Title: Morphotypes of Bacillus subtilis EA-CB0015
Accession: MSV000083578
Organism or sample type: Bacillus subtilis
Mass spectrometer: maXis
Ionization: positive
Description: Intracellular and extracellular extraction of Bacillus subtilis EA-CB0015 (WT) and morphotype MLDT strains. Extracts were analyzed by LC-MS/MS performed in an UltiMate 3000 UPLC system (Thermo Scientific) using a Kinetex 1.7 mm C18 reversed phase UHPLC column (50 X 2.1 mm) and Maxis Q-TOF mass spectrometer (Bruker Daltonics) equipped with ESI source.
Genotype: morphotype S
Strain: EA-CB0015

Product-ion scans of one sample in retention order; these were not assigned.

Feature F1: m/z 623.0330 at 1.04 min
x = { 289.9428,331.9528,351.9596,393.9701,413.9755,415.9729,455.9873,457.9838,475.9925,477.9912,540.0072,541.0128,558.0180,623.0339 };
abundance = { 6,12,9,30,16,15,22,7,23,42,100,12,32,95 };

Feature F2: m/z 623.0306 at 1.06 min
x = { 289.9426,331.9539,351.9587,393.9702,413.9750,415.9698,455.9881,457.9838,475.9928,477.9893,540.0052,541.0093,558.0153,623.0326 };
abundance = { 7,11,8,21,12,12,16,6,22,33,100,10,32,94 };

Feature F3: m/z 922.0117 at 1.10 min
x = { 209.0901,211.0596,264.9886,300.1248,301.1210,367.9206,422.1559,568.7080,577.2459,581.0750,597.1875,744.6849,789.9941,922.0078 };
abundance = { 3,7,3,3,7,3,3,3,3,3,2,3,3,100 };

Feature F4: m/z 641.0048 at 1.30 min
x = { 181.0567,186.0258,204.0867,211.1026,211.1457,241.0788,253.1130,265.1167,310.9769,365.0098,602.0252,603.0142,622.0309,625.3046 };
abundance = { 7,6,7,7,7,10,7,8,7,7,100,12,9,9 };

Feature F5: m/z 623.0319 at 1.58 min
x = { 289.9456,331.9544,351.9606,393.9715,413.9784,415.9719,455.9882,457.9828,475.9946,477.9912,540.0069,541.0082,558.0176,623.0327 };
abundance = { 7,14,10,24,14,14,19,7,24,41,100,10,33,85 };

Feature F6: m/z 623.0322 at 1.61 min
x = { 289.9435,331.9518,351.9580,393.9691,413.9743,415.9721,455.9854,457.9826,475.9932,477.9883,540.0044,541.0095,558.0159,623.0303 };
abundance = { 8,12,11,26,18,14,23,8,25,44,100,12,36,91 };

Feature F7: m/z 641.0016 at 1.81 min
x = { 136.0735,231.0466,284.0968,394.2008,398.1882,415.9833,453.0978,480.0937,517.9921,541.0172,582.0178,602.0269,622.0339,637.9660 };
abundance = { 8,6,7,6,6,6,7,8,9,6,9,100,8,8 };

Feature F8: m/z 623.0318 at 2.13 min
x = { 289.9429,331.9534,351.9597,393.9707,413.9760,415.9734,455.9866,457.9821,475.9933,477.9890,540.0064,541.0078,558.0175,623.0331 };
abundance = { 7,15,10,23,16,14,21,7,25,40,100,11,32,81 };

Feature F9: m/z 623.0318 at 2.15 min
x = { 289.9426,331.9534,351.9582,393.9682,413.9758,415.9715,455.9873,457.9828,475.9930,477.9882,540.0058,541.0062,558.0162,623.0326 };
abundance = { 7,13,8,22,15,14,22,8,25,40,100,13,35,93 };

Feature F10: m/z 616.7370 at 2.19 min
x = { 126.0572,138.0263,138.0561,139.0607,144.0677,168.0661,186.0773,204.0882,205.0908,259.1107,276.1087,277.1089,294.1173,479.1863 };
abundance = { 18,9,94,23,17,59,82,75,11,9,100,18,9,10 };

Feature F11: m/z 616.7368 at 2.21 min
x = { 98.0684,102.0608,126.0570,138.0366,138.0573,144.0684,168.0667,186.0766,200.1528,204.0870,205.0904,276.1082,389.1793,540.0021 };
abundance = { 18,17,51,16,85,16,59,88,19,100,27,85,21,23 };

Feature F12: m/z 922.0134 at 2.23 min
x = { 211.0489,276.1242,277.1043,301.0694,302.0775,303.0694,306.0999,317.0879,347.1545,451.1374,663.1647,736.9026,789.9907,922.0092 };
abundance = { 2,3,2,16,3,2,2,2,2,2,3,2,7,100 };

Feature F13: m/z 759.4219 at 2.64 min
x = { 171.1124,181.0934,189.0869,199.1070,199.1857,268.1284,286.1377,369.1776,387.1858,515.2381,530.2089,533.2563,534.2626,759.4297 };
abundance = { 7,6,10,28,7,20,15,17,14,11,7,100,21,10 };

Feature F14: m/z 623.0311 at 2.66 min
x = { 289.9426,331.9525,351.9612,393.9691,413.9754,415.9716,455.9861,457.9821,475.9935,477.9872,540.0055,541.0093,558.0157,623.0298 };
abundance = { 7,15,9,25,16,14,21,8,26,38,100,10,35,93 };

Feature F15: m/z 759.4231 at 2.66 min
x = { 171.1198,189.0890,199.1081,199.1833,248.1216,268.1302,286.1381,335.1528,369.1788,387.1838,462.2237,533.2572,534.2601,535.2559 };
abundance = { 10,10,18,11,10,26,20,18,15,15,12,100,26,14 };

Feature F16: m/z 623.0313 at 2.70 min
x = { 289.9419,331.9527,351.9602,393.9699,413.9756,415.9727,455.9860,457.9848,475.9929,477.9894,540.0062,541.0102,558.0165,623.0330 };
abundance = { 8,12,11,23,14,12,20,8,25,42,100,11,37,87 };

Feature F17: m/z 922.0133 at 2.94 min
x = { 155.0854,194.0650,221.0986,263.1433,289.1246,368.1793,403.1852,455.2527,539.2525,638.3211,775.7543,789.9868,796.7087,922.0112 };
abundance = { 2,3,2,3,3,4,3,3,11,3,2,3,3,100 };

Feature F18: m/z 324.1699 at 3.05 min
x = { 118.0646,137.1068,138.1147,143.0717,144.0818,146.0599,147.0620,165.1069,170.0598,177.1371,188.0712,189.0729,194.0945,322.2157 };
abundance = { 23,16,6,8,25,100,13,4,15,4,50,7,4,4 };

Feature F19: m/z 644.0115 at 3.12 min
x = { 143.1184,171.1124,197.1643,203.1031,215.1381,216.1438,225.1598,228.1331,311.1706,315.1637,329.1833,382.2423,400.2560,410.2373 };
abundance = { 39,25,14,21,100,12,14,16,51,18,16,19,24,15 };

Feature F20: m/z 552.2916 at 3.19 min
x = { 120.0843,169.1004,183.1504,187.1074,204.1340,211.1444,215.1046,234.1199,235.1061,262.1159,263.1034,319.1596,476.2237,529.2956 };
abundance = { 36,19,14,41,22,18,27,16,39,24,18,100,16,69 };

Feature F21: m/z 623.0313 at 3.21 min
x = { 331.9525,351.9600,353.9570,393.9712,413.9775,415.9743,455.9889,457.9828,475.9948,477.9891,540.0067,541.0103,558.0173,623.0338 };
abundance = { 12,9,6,22,13,15,17,6,20,36,95,12,30,100 };

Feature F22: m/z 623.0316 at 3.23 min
x = { 289.9406,331.9533,351.9590,393.9690,413.9749,415.9708,455.9870,457.9855,475.9930,477.9887,540.0046,541.0063,558.0170,623.0327 };
abundance = { 7,10,7,22,13,14,21,7,24,42,100,12,32,98 };

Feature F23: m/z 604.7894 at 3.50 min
x = { 188.0709,205.0976,256.1427,283.1387,302.1492,303.1528,397.1830,415.1968,415.2392,440.2252,495.1807,512.2054,513.2122,592.2383 };
abundance = { 12,18,3,6,100,21,7,4,4,5,3,11,4,3 };

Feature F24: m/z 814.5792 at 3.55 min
x = { 793.6102,814.5787 };
abundance = { 1,100 };

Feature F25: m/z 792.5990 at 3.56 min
x = { 114.0915,209.1664,228.1595,322.2494,341.2439,435.3347,454.3372,548.4198,661.5099,679.4949,774.5810,775.5908,776.5853,792.5988 };
abundance = { 3,12,5,6,3,7,3,4,7,5,22,12,5,100 };

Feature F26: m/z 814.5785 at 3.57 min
x = { 187.0775,199.1828,270.1405,274.1028,314.1015,463.1205,497.1877,659.0629,793.6207,814.5778 };
abundance = { 1,1,1,1,1,1,1,1,1,100 };

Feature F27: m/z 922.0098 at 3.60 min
x = { 216.1429,249.1215,312.1567,341.2491,362.2115,454.3578,531.1192,548.6174,612.4001,656.2621,677.9767,848.4554,852.3555,922.0110 };
abundance = { 3,11,4,7,4,3,3,3,5,3,3,3,3,100 };

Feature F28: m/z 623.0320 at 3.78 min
x = { 289.9428,331.9543,351.9603,393.9701,413.9760,415.9745,455.9875,457.9821,475.9938,477.9897,540.0053,541.0066,558.0168,623.0321 };
abundance = { 6,13,8,24,14,12,19,6,24,43,100,13,34,83 };

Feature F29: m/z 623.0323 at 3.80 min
x = { 289.9455,331.9540,351.9592,353.9582,393.9712,413.9768,415.9722,455.9867,475.9946,477.9890,540.0065,541.0092,558.0171,623.0334 };
abundance = { 8,15,9,7,22,13,13,22,22,38,100,12,34,82 };

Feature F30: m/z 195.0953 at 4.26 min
x = { 106.0608,107.0507,111.0446,132.0697,135.0445,138.1066,147.0630,147.0916,148.0971,149.1096,152.0595,188.0690,195.0945 };
abundance = { 3,10,3,3,24,3,8,100,17,4,3,3,3 };

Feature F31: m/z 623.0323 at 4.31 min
x = { 289.9422,331.9542,351.9605,393.9702,413.9761,415.9720,455.9873,457.9797,475.9929,477.9883,540.0055,541.0092,558.0156,623.0310 };
abundance = { 7,10,8,25,13,18,20,7,23,40,100,11,31,90 };

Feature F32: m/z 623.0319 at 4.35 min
x = { 289.9428,331.9526,351.9600,393.9691,413.9768,415.9709,455.9868,457.9838,475.9928,477.9879,540.0057,541.0061,558.0171,623.0322 };
abundance = { 7,11,10,23,14,15,20,7,30,41,100,13,36,96 };

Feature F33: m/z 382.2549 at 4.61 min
x = { 111.0984,123.1217,264.1845,292.2225,293.2128,296.1897,305.2469,311.2157,312.1744,312.2225,330.1987,331.2008,355.9629,382.2549 };
abundance = { 6,5,7,5,7,5,6,25,7,19,6,5,5,100 };

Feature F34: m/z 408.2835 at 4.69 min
x = { 163.1284,164.1281,165.1401,275.2440,303.2422,304.2438,305.2487,321.2541,346.2843,362.2782,390.2712,408.2872 };
abundance = { 5,2,3,8,100,19,2,12,2,2,6,23 };

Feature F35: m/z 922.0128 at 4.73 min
x = { 279.9405,372.2179,390.2234,391.2282,430.1831,456.1708,530.2720,565.9518,707.1345,789.9851,835.3721,922.0123 };
abundance = { 3,2,4,3,3,2,4,3,3,4,2,100 };

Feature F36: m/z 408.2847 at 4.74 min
x = { 149.1101,150.1166,151.1231,235.1207,274.2038,275.2465,302.2547,303.2428,304.2452,321.2518,346.2842,390.2713,408.2837 };
abundance = { 6,5,3,2,2,8,3,100,21,12,5,7,22 };

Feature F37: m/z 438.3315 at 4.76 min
x = { 125.1074,139.1231,319.2748,320.2774,337.2830,338.2809,350.3116,376.3309,377.3319,394.3069,394.3372,420.3203,421.3204,438.3308 };
abundance = { 14,8,86,24,36,8,9,100,16,22,16,8,6,57 };

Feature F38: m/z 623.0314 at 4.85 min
x = { 289.9464,331.9545,351.9606,393.9699,413.9782,415.9734,455.9884,457.9825,475.9934,477.9880,540.0067,541.0115,558.0177,623.0328 };
abundance = { 7,11,8,22,13,14,20,6,21,41,95,10,33,100 };

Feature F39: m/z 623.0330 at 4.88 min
x = { 289.9428,331.9539,351.9596,393.9697,413.9763,415.9729,455.9870,457.9832,475.9946,477.9886,540.0052,541.0089,558.0157,623.0318 };
abundance = { 7,13,9,22,16,13,22,8,24,40,99,10,35,100 };

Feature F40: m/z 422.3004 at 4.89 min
x = { 102.0566,120.0667,149.1084,151.1236,275.2494,303.2422,304.2465,321.2513,322.2562,360.2994,422.3008 };
abundance = { 3,5,3,2,8,100,20,15,4,12,24 };

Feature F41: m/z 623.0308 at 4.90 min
x = { 289.9424,331.9535,351.9592,393.9701,413.9749,415.9714,455.9870,457.9806,475.9944,477.9894,540.0059,541.0081,558.0163,623.0331 };
abundance = { 9,13,10,22,17,18,21,7,22,42,100,13,36,94 };

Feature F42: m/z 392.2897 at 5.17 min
x = { 149.0220,149.1076,150.1083,209.0720,241.9442,302.2646,303.2418,304.2459,321.2465,330.2740,340.2115,353.9634,373.9671,392.2870 };
abundance = { 9,7,10,9,7,6,100,13,14,6,11,9,6,40 };

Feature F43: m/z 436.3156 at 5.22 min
x = { 120.0652,150.1150,151.1216,289.2634,317.2584,318.2605,335.2702,336.2680,374.3162,375.3179,418.3049,436.3167 };
abundance = { 7,2,3,6,100,20,14,3,11,2,4,17 };

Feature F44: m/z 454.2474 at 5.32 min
x = { 276.1454,289.1596,290.1647,291.1646,305.1991,307.1866,340.2176,341.2176,350.2214,358.2198,368.2107,369.2166,386.2172,454.2463 };
abundance = { 7,6,100,17,7,8,11,10,6,15,22,12,28,19 };

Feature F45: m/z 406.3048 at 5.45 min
x = { 136.0981,163.0057,289.2590,290.2694,305.1213,312.8193,316.2731,317.2592,318.2603,334.2845,335.2668,336.2710,339.2296,406.3060 };
abundance = { 2,2,7,2,2,2,6,100,26,4,10,4,3,27 };

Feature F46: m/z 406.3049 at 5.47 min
x = { 97.1028,123.0072,151.1214,164.1263,233.1968,289.2651,290.2722,316.2741,317.2566,318.2606,319.2691,335.2705,336.2733,406.3053 };
abundance = { 2,3,4,3,3,5,3,6,100,19,4,10,5,40 };

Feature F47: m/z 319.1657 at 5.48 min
x = { 103.0568,104.0632,118.0632,119.0738,121.0771,131.0850,149.1000,172.1090,173.1229,190.1236,191.1250,231.1409,261.1159,317.2510 };
abundance = { 4,4,4,20,3,4,3,17,4,100,19,3,5,3 };

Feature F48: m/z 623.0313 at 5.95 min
x = { 289.9427,331.9534,351.9591,393.9706,413.9763,415.9722,455.9875,457.9811,475.9915,477.9889,540.0054,541.0098,558.0170,623.0314 };
abundance = { 6,11,9,24,17,15,18,7,20,40,100,11,33,80 };

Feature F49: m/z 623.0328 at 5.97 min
x = { 289.9440,331.9547,351.9595,393.9681,413.9759,415.9702,455.9868,457.9829,475.9934,477.9883,540.0051,541.0082,558.0166,623.0311 };
abundance = { 7,12,9,22,16,15,20,7,24,42,100,11,32,88 };

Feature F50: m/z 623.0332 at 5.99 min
x = { 289.9426,331.9535,351.9571,353.9541,393.9693,413.9766,415.9711,455.9857,475.9915,477.9885,540.0056,541.0075,558.0156,623.0316 };
abundance = { 9,13,8,9,23,15,18,23,24,42,100,13,34,83 };

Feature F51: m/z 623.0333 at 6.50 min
x = { 287.9449,289.9409,331.9529,351.9593,393.9692,413.9754,415.9703,455.9868,475.9935,477.9873,540.0053,541.0062,558.0157,623.0312 };
abundance = { 8,9,16,11,27,22,17,21,29,42,100,12,36,84 };

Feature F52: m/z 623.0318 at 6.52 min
x = { 289.9431,331.9539,351.9598,353.9507,393.9699,413.9762,415.9705,455.9868,475.9922,477.9897,540.0061,541.0079,558.0172,623.0312 };
abundance = { 7,12,10,6,26,19,15,20,28,43,100,11,32,89 };

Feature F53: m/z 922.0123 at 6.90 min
x = { 164.9327,251.1274,408.2105,535.1506,565.9811,922.0156 };
abundance = { 5,4,5,4,5,100 };

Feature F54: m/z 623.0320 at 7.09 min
x = { 287.9455,331.9517,351.9598,393.9673,413.9768,415.9711,455.9856,457.9819,475.9927,477.9873,540.0048,541.0056,558.0176,623.0299 };
abundance = { 8,20,11,21,15,14,21,9,26,42,100,14,35,78 };

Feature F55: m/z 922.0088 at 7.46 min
x = { 123.0296,193.0907,223.0918,282.2804,294.2086,321.9320,339.1297,392.7784,398.0434,461.8652,481.0748,702.5103,922.0103 };
abundance = { 5,5,6,6,7,5,5,6,7,6,5,5,100 };

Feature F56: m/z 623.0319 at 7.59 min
x = { 289.9409,290.9297,331.9534,351.9556,393.9706,413.9761,415.9690,455.9865,475.9934,477.9896,540.0059,541.0071,558.0177,623.0326 };
abundance = { 6,6,12,9,25,13,12,21,18,41,100,13,32,91 };

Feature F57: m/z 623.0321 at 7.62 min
x = { 289.9409,331.9510,351.9581,393.9718,413.9778,415.9727,455.9860,457.9863,475.9936,477.9875,540.0069,541.0128,558.0186,623.0328 };
abundance = { 8,12,7,22,16,13,20,9,24,39,100,12,30,92 };

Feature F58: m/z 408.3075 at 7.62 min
x = { 108.0443,136.0727,150.0904,151.0937,152.0723,164.1167,178.1194,192.1332,206.1549,248.1626,250.1775,251.1800,266.1699,267.1863 };
abundance = { 12,12,24,7,7,7,28,14,17,7,100,15,23,9 };

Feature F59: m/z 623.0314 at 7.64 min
x = { 287.9459,331.9514,351.9594,393.9686,413.9729,415.9719,455.9866,457.9800,475.9920,477.9893,540.0056,541.0091,558.0160,623.0330 };
abundance = { 7,14,11,23,15,14,21,7,24,42,100,12,36,93 };

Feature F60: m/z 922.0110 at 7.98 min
x = { 154.0845,207.2076,283.8274,398.7508,403.3112,405.1971,408.9742,421.1783,453.8958,492.1005,551.4896,583.6018,618.7582,922.0102 };
abundance = { 6,5,5,6,5,6,5,5,5,5,7,5,5,100 };
